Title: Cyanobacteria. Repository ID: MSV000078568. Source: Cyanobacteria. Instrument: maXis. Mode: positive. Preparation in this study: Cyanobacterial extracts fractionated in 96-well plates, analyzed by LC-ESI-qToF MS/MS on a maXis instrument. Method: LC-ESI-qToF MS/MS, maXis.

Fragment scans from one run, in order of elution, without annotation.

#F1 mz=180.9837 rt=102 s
# dominant [>50%]
101.003; 162.973
# major [15-50%]
141.957; 97.967; 103.000; 123.991; 144.984; 159.005
# minor [4-15%]
180.988; 159.967; 139.961; 134.961; 140.999; 134.979; 116.008; 140.010; 166.081; 121.023; 101.081; 101.949; 112.958; 134.942; 91.057; 107.084; 111.943; 164.973; 163.944; 99.941

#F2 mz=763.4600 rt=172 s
# dominant [>50%]
393.225
# major [15-50%]
391.207; 359.219; 394.225
# minor [4-15%]
360.223; 395.235; 375.212; 377.228; 407.200; 389.192; 392.212; 367.208; 310.154; 406.194; 397.176; 319.187; 335.233; 422.185; 406.126; 247.104; 149.066; 381.182; 263.052; 275.165; 288.915; 291.063; 409.184; 142.936

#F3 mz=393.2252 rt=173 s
# dominant [>50%]
393.225
# major [15-50%]
391.209
# minor [4-15%]
359.218; 375.210; 209.111; 215.111; 376.221; 176.081; 231.100; 149.093; 157.096; 135.076; 210.079; 259.129; 317.167; 363.690; 391.125; 175.033; 377.162; 389.121; 378.163; 131.086; 263.093; 360.227; 375.137; 173.089; 304.130; 214.059

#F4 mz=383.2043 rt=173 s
# dominant [>50%]
383.202
# major [15-50%]
381.188; 337.161; 223.093
# minor [4-15%]
290.148; 363.177; 365.190; 185.114; 307.154; 147.082; 329.173; 105.069; 366.188; 263.118; 226.125; 381.120; 227.114; 234.123; 299.149; 115.041; 345.163; 279.141; 361.108; 291.196; 195.099; 109.109; 235.092; 239.064

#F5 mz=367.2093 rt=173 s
# dominant [>50%]
367.209; 365.191
# major [15-50%]
173.095
# minor [4-15%]
321.101; 347.186; 309.095; 259.078; 311.154; 330.178; 365.132; 225.085; 125.097; 259.129; 129.073; 137.101; 164.074; 350.259; 130.069; 199.117; 270.101; 288.029; 151.075; 229.044; 349.200; 351.142; 135.080; 136.029; 239.113

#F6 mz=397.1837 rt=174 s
# dominant [>50%]
397.183
# major [15-50%]
395.167; 237.073
# minor [4-15%]
201.093; 379.172; 235.095; 209.119; 277.101; 395.219; 153.054; 352.131; 141.051; 307.155; 315.123; 147.045; 164.013; 335.168; 137.059; 194.090; 265.103; 281.033; 139.073; 377.158; 113.060; 164.087; 177.206; 359.135; 224.062

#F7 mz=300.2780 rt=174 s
# dominant [>50%]
300.277
# minor [4-15%]
223.096; 263.738; 255.105; 212.109; 219.091; 157.101; 205.127; 242.078; 170.993; 197.137; 203.111; 240.982; 162.976; 171.127; 183.037
# trace [<4%]
145.060; 185.138; 137.064; 173.135; 213.140; 261.049; 283.098; 140.140; 193.025; 220.877; 221.054; 227.058

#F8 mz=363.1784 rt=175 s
# dominant [>50%]
363.175
# major [15-50%]
361.165; 347.184; 309.206; 291.194; 163.074; 165.088; 329.178; 345.166; 111.044; 253.093; 361.228; 320.150; 287.054; 161.060; 195.136; 251.071; 199.033; 303.152; 314.219; 167.069; 121.102; 109.027; 179.090; 145.104; 155.089; 221.081; 263.206

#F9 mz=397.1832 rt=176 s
# dominant [>50%]
397.184
# major [15-50%]
395.159; 351.143; 395.227
# minor [4-15%]
379.169; 143.084; 153.050; 175.109; 223.066; 267.117; 347.185; 363.168; 237.081; 263.744; 205.085; 300.807; 361.157; 367.191; 377.157; 187.022; 209.075; 173.098; 201.130; 349.130; 219.026; 148.840; 352.131; 279.126

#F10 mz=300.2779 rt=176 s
# dominant [>50%]
300.277
# major [15-50%]
219.101; 220.102
# minor [4-15%]
263.123; 263.164; 135.039; 298.358; 95.048; 281.188; 173.103; 281.123; 208.174; 240.979; 171.116; 185.128; 191.144; 208.025; 162.968; 198.135; 199.150; 156.090; 181.054; 181.098; 235.156; 249.016; 255.089; 140.144; 159.093

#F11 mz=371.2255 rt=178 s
# dominant [>50%]
371.225
# major [15-50%]
369.219
# minor [4-15%]
291.203; 117.069; 171.104; 275.202; 307.134; 337.175; 207.105; 196.021; 208.103; 235.092; 289.232; 262.124; 347.099; 107.084; 163.075; 147.122; 299.077; 320.054; 335.190; 188.121; 210.080; 225.044; 351.165; 369.100; 249.085; 266.057

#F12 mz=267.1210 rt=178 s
# dominant [>50%]
267.119
# major [15-50%]
231.136
# minor [4-15%]
223.130; 265.111; 137.097; 145.101; 233.113; 247.128; 249.156; 71.984; 231.104; 143.068; 106.074; 95.052; 209.083; 129.091; 110.033; 137.062; 125.057; 159.073; 191.102; 202.998; 153.055; 242.102; 117.091; 128.964; 135.120; 190.078

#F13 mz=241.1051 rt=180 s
# dominant [>50%]
241.104
# minor [4-15%]
162.974; 180.982; 239.125; 153.050; 127.036; 239.087; 134.983; 195.060
# trace [<4%]
239.163; 159.110; 195.100; 188.071; 188.093; 234.049; 137.059; 224.109; 207.079; 136.044; 164.971; 202.056; 209.094; 181.070; 168.065; 191.077; 138.039; 173.064; 179.137

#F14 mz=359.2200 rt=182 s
# dominant [>50%]
160.132; 359.217; 200.091; 291.193; 309.204
# major [15-50%]
356.922; 357.128; 172.095; 233.152; 137.098; 105.069; 289.179; 341.904; 163.109; 292.197; 279.117; 357.204; 123.085; 341.036; 310.211; 339.107
# minor [4-15%]
147.115; 281.132; 217.094; 266.149; 133.108; 155.076; 257.066

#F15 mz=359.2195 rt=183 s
# dominant [>50%]
160.134
# major [15-50%]
359.220; 200.094; 172.095; 309.205; 357.132; 356.921; 291.195; 273.185; 107.049; 310.212
# minor [4-15%]
251.163; 152.083; 173.114; 249.185; 137.062; 165.092; 117.071; 263.196; 175.074; 131.084; 155.108; 229.070; 235.169; 305.176; 171.103; 341.205; 237.157

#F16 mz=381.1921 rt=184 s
# dominant [>50%]
381.191; 267.168
# major [15-50%]
379.173; 337.160; 365.193
# minor [4-15%]
363.176; 361.161; 337.208; 189.088; 268.168; 223.094; 366.200; 195.101; 221.081; 307.152; 335.150; 319.146; 205.079; 305.135; 267.121; 301.105; 338.215; 107.048; 345.164; 362.172; 129.072; 166.098; 235.129

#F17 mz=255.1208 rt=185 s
# dominant [>50%]
255.119
# minor [4-15%]
213.070; 239.053; 179.099; 193.125; 198.923; 239.170; 179.074; 190.127; 145.104; 87.016; 237.081; 151.100; 188.074; 152.058; 137.092; 207.139; 225.049; 81.922; 223.149; 235.162; 143.087; 253.180; 133.101; 149.093; 108.050; 142.074; 173.155

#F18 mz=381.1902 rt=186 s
# dominant [>50%]
381.189
# major [15-50%]
365.192; 379.171; 267.169
# minor [4-15%]
347.185; 335.144; 361.163; 221.077; 305.135; 192.079; 295.114; 378.224; 337.167; 379.239; 363.177; 291.148; 249.117; 221.116; 267.121; 293.140; 302.104; 337.203; 367.183; 299.123; 329.168; 355.188; 211.064; 223.095

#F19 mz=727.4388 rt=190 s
# dominant [>50%]
375.214
# major [15-50%]
376.217
# minor [4-15%]
365.191; 341.209; 377.227; 383.205; 357.201; 347.183; 403.178; 315.194; 343.187; 367.203; 205.084; 349.203; 366.200; 358.210; 385.164; 387.171; 261.143
# trace [<4%]
339.191; 368.203; 363.174; 389.192; 348.246; 235.128; 351.142; 269.099; 373.125

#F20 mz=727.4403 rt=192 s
# dominant [>50%]
375.212
# major [15-50%]
376.216; 383.028; 365.192; 383.202
# minor [4-15%]
377.224; 367.212; 387.174; 341.209; 351.210; 379.178; 347.181; 373.195; 377.159; 401.193; 383.159; 365.159; 367.139; 205.082; 361.094; 378.224; 283.089; 364.177; 207.098; 376.178; 315.190; 359.214; 301.168

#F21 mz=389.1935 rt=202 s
# dominant [>50%]
389.191
# major [15-50%]
387.178; 201.122; 229.083; 373.192; 224.127; 327.159
# minor [4-15%]
291.077; 207.098; 323.080; 193.084; 350.180; 205.086; 271.168; 247.094; 331.186; 261.116; 155.074; 261.068; 343.155; 155.106; 159.063; 303.120; 329.164; 94.054; 143.058; 145.999; 262.122

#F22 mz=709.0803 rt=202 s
# dominant [>50%]
365.193; 365.035
# major [15-50%]
285.108; 319.151; 375.214; 367.036; 349.197; 366.202; 207.099; 357.198; 709.076; 387.169; 367.207; 289.111; 368.041
# minor [4-15%]
376.218; 263.125; 350.195; 373.203; 320.148; 223.063; 253.119; 205.081; 381.153; 217.107; 286.116; 320.206; 277.113

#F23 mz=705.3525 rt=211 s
# dominant [>50%]
365.192
# major [15-50%]
207.097; 381.159; 366.197; 347.176; 229.076; 363.176; 261.144
# minor [4-15%]
363.149; 323.116; 705.354; 331.185; 382.167; 239.053; 359.221; 373.196; 295.124; 364.150; 345.167; 348.190; 208.099; 221.075; 319.147; 207.132; 335.111; 345.132; 329.153; 350.209

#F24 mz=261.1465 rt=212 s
# dominant [>50%]
261.146
# major [15-50%]
195.178
# minor [4-15%]
223.167; 123.121; 139.091; 215.105; 184.127; 135.117; 235.074; 196.168; 109.071; 97.068; 107.091; 241.146; 181.118; 131.088; 169.075; 161.055; 168.150; 243.137; 145.103; 193.094; 136.031; 236.106; 246.188; 127.115; 167.140; 147.083

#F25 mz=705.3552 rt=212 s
# dominant [>50%]
365.193
# major [15-50%]
207.097; 363.177; 381.158
# minor [4-15%]
366.197; 363.150; 205.082; 261.145; 341.171; 323.120; 319.151; 364.140; 397.191; 222.115; 229.072; 333.149; 289.114; 547.246; 211.061; 263.131; 275.090; 195.066; 347.175; 336.247; 225.089; 301.191; 705.358; 137.057

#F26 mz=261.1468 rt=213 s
# dominant [>50%]
261.146
# minor [4-15%]
223.168; 195.173; 127.112; 157.158; 195.104; 181.121; 224.184; 157.097; 257.076; 159.121; 191.059; 180.095; 171.121; 203.082; 180.951; 160.106; 220.070; 229.077; 173.131; 205.156; 149.135; 241.181; 70.963; 121.105; 180.063; 208.093; 223.080

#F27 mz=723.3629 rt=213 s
# dominant [>50%]
211.064
# major [15-50%]
247.085; 229.071; 381.158; 363.150; 223.069; 345.139; 171.032; 253.069
# minor [4-15%]
237.075; 295.121; 207.095; 321.072; 265.109; 379.243; 723.365; 222.052; 230.076; 241.071; 721.381; 244.100; 383.173; 225.061; 188.083; 232.108; 267.093; 376.214; 311.115

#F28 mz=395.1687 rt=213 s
# dominant [>50%]
395.166
# minor [4-15%]
221.118; 195.102; 267.119; 207.099; 393.220; 179.066; 317.209; 203.086; 316.300; 379.369; 118.073; 354.098; 355.066; 213.110; 237.157; 361.197; 187.047; 315.107; 276.189; 279.095; 315.189; 180.061; 247.157; 357.172; 326.102; 335.138; 362.185

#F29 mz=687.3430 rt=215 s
# dominant [>50%]
347.182; 365.192
# major [15-50%]
348.184; 207.099; 366.196; 319.153; 349.197
# minor [4-15%]
261.145; 363.150; 687.338; 331.184; 301.137; 277.110; 375.212; 147.078; 382.160; 195.094; 241.075; 279.125; 243.056; 349.162; 211.061; 345.132; 340.196; 361.126; 347.066; 134.035; 355.184

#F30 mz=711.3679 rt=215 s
# dominant [>50%]
365.193; 207.100; 366.195
# major [15-50%]
367.199; 208.102; 369.165; 363.152; 319.153; 229.077; 320.158; 364.152; 347.179; 373.195; 264.134; 387.174; 309.126; 262.148
# minor [4-15%]
205.085; 263.118; 247.083; 374.205; 298.116; 261.143; 451.203; 230.072; 267.093; 283.128; 321.169
